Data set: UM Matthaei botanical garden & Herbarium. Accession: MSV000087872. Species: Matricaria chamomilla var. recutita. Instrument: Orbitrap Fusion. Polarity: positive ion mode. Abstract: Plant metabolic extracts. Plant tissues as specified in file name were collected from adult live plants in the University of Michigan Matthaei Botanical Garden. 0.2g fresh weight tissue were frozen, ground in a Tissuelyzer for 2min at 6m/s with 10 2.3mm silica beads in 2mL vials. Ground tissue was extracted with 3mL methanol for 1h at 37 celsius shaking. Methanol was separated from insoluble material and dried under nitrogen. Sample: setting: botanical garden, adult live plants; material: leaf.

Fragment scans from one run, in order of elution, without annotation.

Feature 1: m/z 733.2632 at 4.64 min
* 733.2738 <184>
* 670.4943 <72>
* 589.1212 <91>
* 549.1407 <90>
* 500.9103 <62>
* 473.1107 <168>
* 390.1256 <90>
* 373.1198 <100>
* 372.1187 <116>
* 356.1097 <381>
* 355.1075 <452>
* 354.1035 <636>
* 353.1011 <394>
* 335.3287 <65>
* 328.1158 <295>
* 327.1131 <486>
* 326.1105 <817>
* 325.1073 <518>
* 295.0626 <56>
* 276.3348 <57>
* 276.1203 <276>
* 275.1179 <498>
* 274.1153 <1000>
* 273.1113 <869>
* 265.0722 <72>
* 248.0629 <88>
* 247.0594 <121>
* 242.2437 <56>
* 219.0659 <67>
* 151.0387 <66>
* 149.0603 <110>
* 145.0490 <112>
* 127.0389 <145>
* 126.0627 <81>
* 125.0600 <149>
* 114.0697 <54>

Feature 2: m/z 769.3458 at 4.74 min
* 607.2146 <115>
* 212.0994 <153>
* 211.0962 <370>
* 193.0858 <102>
* 182.0890 <51>
* 181.0860 <162>
* 168.0735 <336>
* 167.0701 <1000>
* 151.0752 <52>
* 137.0598 <47>

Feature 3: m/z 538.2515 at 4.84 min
* 538.2514 <70>
* 438.1618 <137>
* 420.1522 <41>
* 394.1722 <94>
* 376.1619 <84>
* 294.1193 <64>
* 250.1296 <139>
* 241.1066 <55>
* 232.1195 <62>
* 136.0618 <1000>
* 127.0391 <42>
* 97.0652 <143>

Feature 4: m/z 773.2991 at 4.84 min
* 773.2988 <1000>
* 611.2470 <164>
* 414.1647 <125>
* 351.1029 <59>
* 189.0525 <83>
* 181.0499 <59>
* 83.0511 <49>
* 81.9861 <48>
* 73.0971 <51>
* 59.0443 <44>

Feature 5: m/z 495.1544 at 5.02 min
* 451.1613 <242>
* 427.1630 <155>
* 409.1528 <1000>
* 307.1224 <129>
* 289.1111 <55>

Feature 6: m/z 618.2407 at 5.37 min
* 454.1563 <55>
* 436.1460 <143>
* 241.1063 <51>
* 152.0565 <1000>
* 127.0389 <51>
* 97.0651 <112>

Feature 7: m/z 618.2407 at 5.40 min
* 436.1468 <113>
* 241.1067 <51>
* 152.0565 <1000>
* 97.0652 <150>

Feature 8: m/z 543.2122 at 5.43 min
* 499.2204 <73>
* 457.2093 <111>
* 379.1785 <77>
* 337.1679 <1000>
* 305.1428 <85>
* 295.1572 <254>
* 173.0119 <50>

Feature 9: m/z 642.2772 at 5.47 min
* 642.2745 <61>
* 438.1617 <198>
* 394.1721 <162>
* 376.1603 <108>
* 294.1189 <44>
* 259.1170 <43>
* 250.1297 <149>
* 241.1065 <70>
* 232.1189 <61>
* 136.0617 <1000>
* 97.0652 <142>

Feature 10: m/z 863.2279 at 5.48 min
* 467.1220 <54>
* 451.0903 <249>
* 448.1266 <63>
* 425.1111 <680>
* 407.1009 <436>
* 406.1158 <55>
* 383.1008 <1000>
* 365.0902 <490>
* 347.0792 <134>
* 317.0694 <52>
* 285.0270 <46>
* 281.0690 <155>
* 263.0587 <59>
* 261.0279 <211>
* 243.0172 <126>
* 237.0275 <123>
* 219.0178 <194>
* 213.0077 <51>
* 203.0225 <69>
* 201.0069 <63>
* 185.0120 <89>
* 177.0070 <45>
* 158.9960 <47>

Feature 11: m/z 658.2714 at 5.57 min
* 454.1566 <127>
* 436.1458 <149>
* 152.0565 <1000>
* 97.0655 <67>

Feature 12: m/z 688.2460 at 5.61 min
* 472.1674 <47>
* 454.1560 <117>
* 436.1460 <184>
* 392.1558 <47>
* 152.0565 <1000>
* 127.0390 <47>
* 97.0650 <68>

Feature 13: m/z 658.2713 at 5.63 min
* 454.1572 <124>
* 436.1470 <144>
* 152.0566 <1000>
* 127.0388 <42>
* 97.0652 <89>

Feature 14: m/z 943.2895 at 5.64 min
* 491.1265 <52>
* 447.1318 <708>
* 423.1322 <56>
* 405.1214 <1000>
* 345.1021 <40>
* 335.2972 <54>
* 327.0897 <64>
* 303.0893 <65>
* 285.0798 <154>
* 261.0793 <52>

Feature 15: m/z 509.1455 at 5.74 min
* 509.1449 <1000>
* 491.2265 <94>
* 465.1555 <404>
* 443.7898 <43>
* 424.1895 <50>
* 423.1435 <115>
* 338.9031 <44>
* 337.2756 <41>
* 335.2904 <94>
* 335.2522 <90>
* 289.0539 <67>
* 261.0918 <118>
* 261.0576 <130>
* 227.0533 <50>
* 184.9540 <40>

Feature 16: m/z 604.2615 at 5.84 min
* 302.1607 <205>
* 230.1748 <63>
* 214.1801 <56>
* 152.0566 <1000>
* 151.1116 <129>
* 97.0651 <116>

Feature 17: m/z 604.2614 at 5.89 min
* 335.2721 <41>
* 302.1608 <240>
* 241.1075 <45>
* 214.1801 <73>
* 152.0565 <1000>
* 151.1116 <167>
* 97.0650 <149>

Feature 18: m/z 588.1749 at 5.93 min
* 357.2259 <67>
* 335.2891 <147>
* 335.2519 <110>
* 201.0730 <1000>
* 186.0495 <127>
* 168.0936 <112>
* 167.0857 <393>
* 137.0458 <113>
* 119.0854 <55>
* 82.9026 <53>

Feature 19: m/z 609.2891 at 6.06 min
* 609.2842 <1000>
* 565.2982 <835>
* 523.2850 <158>
* 343.2256 <106>
* 301.0714 <155>
* 237.2750 <59>
* 222.9605 <59>
* 129.1246 <48>
* 73.9949 <49>

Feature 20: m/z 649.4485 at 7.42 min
* 369.2253 <56>
* 299.1829 <74>
* 269.1715 <81>
* 253.1406 <671>
* 223.1301 <1000>
* 207.0988 <463>
* 193.1195 <346>
* 177.0882 <940>

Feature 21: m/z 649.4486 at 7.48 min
* 369.2241 <58>
* 299.1825 <80>
* 269.1717 <84>
* 253.1404 <631>
* 223.1300 <1000>
* 207.0987 <567>
* 193.1195 <424>
* 177.0882 <990>
* 131.1067 <54>
* 59.0498 <44>

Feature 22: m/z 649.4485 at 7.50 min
* 369.2237 <48>
* 299.1825 <69>
* 269.1718 <72>
* 253.1404 <584>
* 223.1299 <988>
* 207.0987 <547>
* 193.1195 <375>
* 177.0882 <1000>
* 131.1067 <51>

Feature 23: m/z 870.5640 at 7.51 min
* 870.5636 <1000>
* 838.5352 <36>
* 594.2787 <11>
* 593.2734 <39>
* 592.2672 <254>
* 591.2603 <105>
* 560.2390 <21>
* 548.2780 <69>
* 533.2532 <55>
* 532.2451 <11>
* 531.2382 <141>
* 520.2457 <94>
* 519.2383 <150>
* 516.2469 <18>
* 492.2523 <28>
* 460.2231 <24>
* 459.2178 <39>

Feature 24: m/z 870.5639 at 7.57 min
* 870.5634 <1000>
* 838.5356 <37>
* 593.2745 <30>
* 592.2668 <268>
* 591.2596 <109>
* 560.2399 <24>
* 548.2775 <68>
* 533.2532 <54>
* 532.2449 <13>
* 531.2384 <131>
* 520.2458 <88>
* 519.2383 <133>
* 516.2511 <14>
* 492.2518 <32>
* 460.2246 <27>
* 459.2171 <36>

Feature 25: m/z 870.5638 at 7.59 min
* 870.5638 <1000>
* 838.5371 <34>
* 594.2807 <10>
* 593.2739 <30>
* 592.2671 <247>
* 591.2604 <103>
* 560.2404 <18>
* 548.2775 <71>
* 533.2543 <58>
* 531.2385 <132>
* 520.2458 <87>
* 519.2385 <128>
* 516.2506 <13>
* 505.2200 <12>
* 492.2517 <33>
* 460.2248 <26>
* 459.2181 <35>

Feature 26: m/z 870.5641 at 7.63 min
* 870.5638 <1000>
* 838.5395 <36>
* 593.2745 <34>
* 592.2673 <247>
* 591.2600 <109>
* 560.2418 <20>
* 548.2779 <66>
* 533.2542 <54>
* 532.2468 <10>
* 531.2388 <124>
* 520.2464 <93>
* 519.2386 <124>
* 516.2528 <14>
* 505.2198 <10>
* 492.2506 <32>
* 460.2244 <25>
* 459.2173 <34>

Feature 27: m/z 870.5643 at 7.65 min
* 870.5638 <1000>
* 838.5391 <32>
* 593.2742 <39>
* 592.2672 <239>
* 591.2600 <101>
* 560.2402 <20>
* 548.2780 <67>
* 533.2542 <54>
* 532.2482 <10>
* 531.2387 <122>
* 520.2463 <90>
* 519.2385 <126>
* 516.2521 <14>
* 492.2512 <29>
* 460.2256 <24>
* 459.2171 <30>

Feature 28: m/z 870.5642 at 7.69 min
* 870.5637 <1000>
* 838.5403 <28>
* 594.2782 <14>
* 593.2747 <42>
* 592.2669 <249>
* 591.2599 <107>
* 560.2428 <18>
* 548.2777 <64>
* 533.2537 <60>
* 531.2387 <123>
* 520.2462 <85>
* 519.2386 <128>
* 516.2517 <11>
* 505.2189 <11>
* 492.2523 <28>
* 460.2240 <23>
* 459.2179 <32>

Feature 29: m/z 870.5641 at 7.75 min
* 870.5634 <1000>
* 838.5385 <33>
* 594.2783 <11>
* 593.2739 <37>
* 592.2670 <236>
* 591.2595 <102>
* 560.2408 <16>
* 548.2780 <65>
* 533.2540 <51>
* 532.2463 <13>
* 531.2385 <121>
* 520.2460 <88>
* 519.2382 <128>
* 516.2505 <14>
* 505.2209 <10>
* 492.2520 <27>
* 460.2259 <22>
* 459.2176 <30>

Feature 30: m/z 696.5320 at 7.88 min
* 518.4915 <44>
* 516.4772 <113>
* 309.2785 <1000>
* 280.2634 <46>
* 262.2527 <560>
* 133.0859 <110>
* 89.0601 <122>

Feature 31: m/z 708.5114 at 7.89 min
* 663.4533 <564>
* 607.3911 <909>
* 551.3280 <1000>
* 495.2655 <947>
* 439.2021 <132>

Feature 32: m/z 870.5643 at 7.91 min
* 870.5637 <1000>
* 838.5387 <36>
* 593.2737 <35>
* 592.2670 <248>
* 591.2596 <110>
* 560.2410 <17>
* 548.2779 <65>
* 533.2538 <51>
* 532.2463 <11>
* 531.2386 <117>
* 520.2462 <93>
* 519.2386 <125>
* 516.2522 <14>
* 492.2512 <32>
* 460.2261 <22>
* 459.2175 <35>

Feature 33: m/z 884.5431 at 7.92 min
* 884.5432 <1000>
* 852.5169 <74>
* 607.2540 <46>
* 606.2457 <290>
* 605.2389 <372>
* 574.2196 <43>
* 573.2106 <19>
* 562.2572 <74>
* 547.2336 <97>
* 546.2227 <36>
* 545.2180 <349>
* 534.2252 <86>
* 533.2177 <185>
* 530.2319 <26>
* 517.2230 <35>
* 506.2310 <26>
* 474.2042 <35>
* 473.1960 <29>

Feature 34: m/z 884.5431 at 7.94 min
* 884.5428 <1000>
* 852.5167 <74>
* 607.2542 <45>
* 606.2457 <289>
* 605.2388 <397>
* 574.2197 <45>
* 573.2123 <18>
* 562.2568 <71>
* 547.2333 <106>
* 546.2231 <44>
* 545.2178 <363>
* 534.2244 <97>
* 533.2174 <182>
* 530.2301 <30>
* 517.2234 <33>
* 506.2294 <26>
* 474.2028 <37>
* 473.1962 <33>

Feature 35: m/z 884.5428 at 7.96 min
* 884.5427 <1000>
* 852.5176 <72>
* 607.2543 <49>
* 606.2455 <289>
* 605.2388 <363>
* 574.2190 <44>
* 573.2128 <19>
* 562.2563 <68>
* 547.2338 <94>
* 546.2219 <36>
* 545.2178 <344>
* 534.2247 <85>
* 533.2175 <178>
* 530.2306 <29>
* 517.2225 <29>
* 506.2308 <27>
* 474.2038 <33>
* 473.1957 <26>

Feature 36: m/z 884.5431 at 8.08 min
* 884.5430 <1000>
* 852.5163 <83>
* 608.2582 <16>
* 607.2540 <54>
* 606.2457 <315>
* 605.2390 <384>
* 574.2197 <48>
* 573.2141 <19>
* 562.2573 <66>
* 547.2333 <115>
* 546.2227 <40>
* 545.2181 <337>
* 534.2250 <91>
* 533.2178 <187>
* 530.2309 <29>
* 517.2238 <31>
* 506.2302 <24>
* 474.2028 <32>
* 473.1960 <30>

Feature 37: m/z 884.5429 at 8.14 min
* 884.5428 <1000>
* 852.5165 <65>
* 607.2542 <62>
* 606.2458 <281>
* 605.2390 <383>
* 574.2202 <44>
* 573.2137 <19>
* 562.2573 <68>
* 547.2337 <110>
* 546.2228 <33>
* 545.2180 <344>
* 534.2249 <90>
* 533.2175 <173>
* 530.2302 <29>
* 517.2240 <33>
* 506.2305 <29>
* 474.2047 <32>
* 473.1963 <28>

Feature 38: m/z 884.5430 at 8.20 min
* 884.5425 <1000>
* 852.5172 <83>
* 607.2541 <69>
* 606.2455 <305>
* 605.2387 <376>
* 574.2189 <37>
* 573.2107 <20>
* 562.2566 <78>
* 547.2336 <115>
* 546.2234 <38>
* 545.2178 <370>
* 534.2244 <81>
* 533.2175 <178>
* 530.2294 <28>
* 517.2230 <38>
* 506.2309 <31>
* 474.2043 <37>
* 473.1981 <29>

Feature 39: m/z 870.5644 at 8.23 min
* 870.5637 <1000>
* 838.5373 <31>
* 594.2784 <12>
* 593.2747 <42>
* 592.2671 <249>
* 591.2596 <114>
* 560.2406 <20>
* 548.2779 <70>
* 533.2542 <59>
* 532.2444 <10>
* 531.2386 <135>
* 520.2460 <89>
* 519.2386 <129>
* 516.2501 <16>
* 492.2520 <26>
* 460.2245 <25>
* 459.2176 <34>

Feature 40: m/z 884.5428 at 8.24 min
* 884.5427 <1000>
* 852.5171 <75>
* 608.2576 <18>
* 607.2545 <70>
* 606.2457 <294>
* 605.2390 <358>
* 574.2186 <49>
* 573.2130 <17>
* 562.2562 <63>
* 547.2336 <110>
* 546.2233 <38>
* 545.2179 <338>
* 534.2248 <86>
* 533.2175 <175>
* 530.2308 <27>
* 517.2222 <33>
* 506.2303 <22>
* 474.2053 <33>
* 473.1959 <26>
